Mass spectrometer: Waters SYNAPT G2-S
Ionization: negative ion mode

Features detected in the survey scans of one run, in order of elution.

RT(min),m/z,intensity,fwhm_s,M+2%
1.42,626.776,2.4e2,15,-
1.42,384.871,2.1e2,15,-
1.42,511.751,2.0e2,24,-
1.42,358.934,1.8e2,13,-
1.42,388.913,1.8e2,7,-
1.44,462.875,2.9e2,27,-
1.44,576.863,2.9e2,14,-
1.44,324.898,2.7e2,10,-
1.44,392.890,2.6e2,14,-
1.44,456.825,2.5e2,7,-
1.44,598.751,2.0e2,9,-
1.44,329.871,1.9e2,15,-
1.45,467.851,3.2e2,6,-
1.45,648.762,2.7e2,15,-
1.45,529.785,2.5e2,12,-
1.45,330.840,1.9e2,10,-
1.45,182.955,1.9e2,8,-
1.47,324.904,2.4e2,10,-
1.50,492.807,4.9e2,27,-
1.50,534.870,3.8e2,19,-
1.50,722.828,3.2e2,36,-
1.50,507.807,3.1e2,47,-
1.50,340.836,2.9e2,17,-
1.50,262.926,2.9e2,19,-
1.50,756.735,2.4e2,10,-
1.50,461.803,1.9e2,9,-
1.50,170.944,1.7e2,15,-
1.52,262.853,4.4e2,45,-
1.52,261.890,2.3e2,36,-
1.52,712.741,1.9e2,10,-
1.53,670.813,6.1e2,9,-
1.53,536.840,2.7e2,26,-
1.53,162.955,1.7e2,12,-
1.55,544.797,2.7e2,25,-
1.55,612.803,2.7e2,11,-
1.55,560.793,2.7e2,13,-
1.55,444.890,2.3e2,16,-
1.55,578.867,1.8e2,10,-
1.55,243.945,1.6e2,10,-
1.57,442.897,3.9e2,10,-
1.57,227.885,3.6e2,21,-
1.57,534.877,3.4e2,31,-
1.57,424.820,3.1e2,16,-
1.57,230.883,2.9e2,44,-
1.57,806.783,2.5e2,10,-
1.57,328.903,2.5e2,22,-
1.57,732.782,2.3e2,11,-
1.57,210.949,2.0e2,25,-
1.57,236.868,1.6e2,11,-
1.59,612.815,2.8e2,12,-
1.59,308.897,2.4e2,7,-
1.59,284.267,2.4e2,7,-
1.59,754.772,2.3e2,8,-
1.59,216.945,2.1e2,10,-
1.59,396.892,2.0e2,10,-
1.59,396.871,1.9e2,17,-
1.59,241.912,1.7e2,12,-
1.60,582.883,7.0e2,10,-
1.60,246.886,2.6e2,13,-
1.60,678.791,2.5e2,6,-
1.60,716.754,2.4e2,18,-
1.60,488.835,2.1e2,25,-
1.62,376.905,2.9e2,34,-
1.62,612.782,2.6e2,12,-
1.62,715.744,2.4e2,14,-
1.62,556.823,2.2e2,7,-
1.62,482.819,2.1e2,12,-
1.62,194.940,2.0e2,9,-
1.62,379.854,2.0e2,26,-
1.62,86.977,1.8e2,20,-
1.62,342.872,1.6e2,9,-
1.64,557.790,3.4e2,43,-
1.64,422.812,3.1e2,11,-
1.64,332.880,3.0e2,20,-
1.64,273.884,2.7e2,30,-
1.64,186.938,2.1e2,20,-
1.64,248.860,2.1e2,19,-
1.65,514.790,3.6e2,18,-
1.65,271.872,3.3e2,8,-
1.65,482.854,3.2e2,22,-
1.65,158.893,2.4e2,44,-
1.65,447.838,1.7e2,10,-
1.65,542.821,1.6e2,7,-
1.68,490.804,4.2e2,15,-
1.68,489.799,3.3e2,35,-
1.68,365.886,3.2e2,7,-
1.68,245.893,2.6e2,12,-
1.68,245.884,2.4e2,7,-
1.68,329.875,2.2e2,13,-
1.68,456.858,2.2e2,13,-
1.68,436.853,2.1e2,11,-
1.68,524.812,1.9e2,18,-
1.68,854.724,1.6e2,8,-
1.70,186.873,4.3e2,34,-
1.70,340.872,3.9e2,9,-
1.70,164.895,2.6e2,13,-
1.70,192.909,2.4e2,30,-
1.70,580.773,2.0e2,13,-
1.72,222.960,2.8e2,7,-
1.72,166.925,2.6e2,10,-
1.72,476.808,1.9e2,15,-
1.72,770.764,1.8e2,18,-
1.72,310.859,1.8e2,9,-
1.73,468.854,3.2e2,22,-
1.73,166.866,2.5e2,24,-
1.73,565.807,2.5e2,28,-
1.73,161.894,2.5e2,12,-
1.73,322.915,2.3e2,5,-
1.73,245.878,2.0e2,7,-
1.73,376.889,1.7e2,15,-
1.75,524.885,4.9e2,23,-
1.75,322.904,4.9e2,60,-
1.75,738.796,2.8e2,39,-
1.75,227.880,2.1e2,7,-
1.77,444.868,6.3e2,7,-
1.77,290.892,5.4e2,26,-
1.77,408.855,4.6e2,17,-
1.77,597.774,2.6e2,28,-
1.77,244.878,2.4e2,6,-
1.77,399.832,2.3e2,17,-
1.77,182.955,2.0e2,8,-
1.77,922.713,1.9e2,12,-
1.77,264.852,1.8e2,6,-
1.77,114.989,1.7e2,10,-
1.79,660.859,3.3e2,46,-
1.79,790.815,2.3e2,23,-
1.79,656.781,2.1e2,8,-
1.79,132.928,2.1e2,8,-
1.80,341.866,3.9e2,18,-
1.80,494.909,3.3e2,43,-
1.80,324.897,3.2e2,18,-
1.80,322.911,2.9e2,11,-
1.80,754.758,1.7e2,8,-
1.80,716.809,1.6e2,9,-
1.82,510.883,2.6e2,24,-
1.84,385.937,4.3e2,13,-
1.84,262.893,4.2e2,8,-
1.84,560.795,2.3e2,11,-
1.84,589.899,2.3e2,35,-
1.84,145.930,2.0e2,13,-
1.84,810.720,1.8e2,8,-
1.87,576.860,2.8e2,20,-
1.87,670.805,2.1e2,8,-
1.87,337.871,2.1e2,13,-
1.87,148.957,2.0e2,10,-
1.87,439.819,1.8e2,14,-
1.87,550.807,1.8e2,11,-
1.87,567.807,1.8e2,11,-
1.87,594.843,1.7e2,11,-
1.88,519.870,3.2e2,15,-
1.88,578.867,2.8e2,18,-
1.88,422.817,2.7e2,11,-
1.88,491.799,1.9e2,11,-
1.90,376.879,3.9e2,22,-
1.90,390.892,2.8e2,41,-
1.90,431.839,2.7e2,17,-
1.90,432.838,2.4e2,13,-
1.90,852.720,2.0e2,9,-
1.90,490.809,1.8e2,8,-
1.92,158.978,3.1e2,6,-
1.92,550.836,3.0e2,25,-
1.92,243.946,2.3e2,13,-
1.92,712.750,1.9e2,7,-
1.92,556.856,1.7e2,11,-
1.93,498.825,5.9e2,55,-
1.93,686.813,3.1e2,13,-
1.93,239.870,2.7e2,22,-
1.93,170.944,2.5e2,30,-
1.93,385.875,2.5e2,8,-
1.93,274.883,2.4e2,15,-
1.93,351.251,2.3e2,11,-
1.93,291.882,2.0e2,7,-
1.93,533.833,1.9e2,35,-
1.93,570.884,1.9e2,13,-
1.93,311.934,1.7e2,12,-
1.95,602.829,7.8e2,30,-
1.95,234.872,4.7e2,8,-
1.95,559.788,3.2e2,29,-
1.95,462.876,2.4e2,26,-
1.95,702.787,2.0e2,6,-
1.95,786.735,1.8e2,11,-
1.95,702.749,1.8e2,17,-
1.97,534.873,3.3e2,15,-
1.97,342.872,3.3e2,12,-
1.97,650.770,3.2e2,8,-
1.97,262.894,3.0e2,7,-
1.97,150.938,2.4e2,44,-
1.97,496.886,2.3e2,13,-
1.97,556.878,2.2e2,6,-
1.97,665.762,2.2e2,18,-
1.99,458.878,3.4e2,15,-
1.99,399.864,3.0e2,22,-
1.99,328.904,2.8e2,22,-
1.99,210.905,2.2e2,47,-
1.99,686.782,1.9e2,23,-
1.99,451.883,1.7e2,10,-
1.99,162.956,1.6e2,22,-
2.00,196.904,3.5e2,26,-
2.00,558.788,2.8e2,70,-
2.00,297.900,2.3e2,19,-
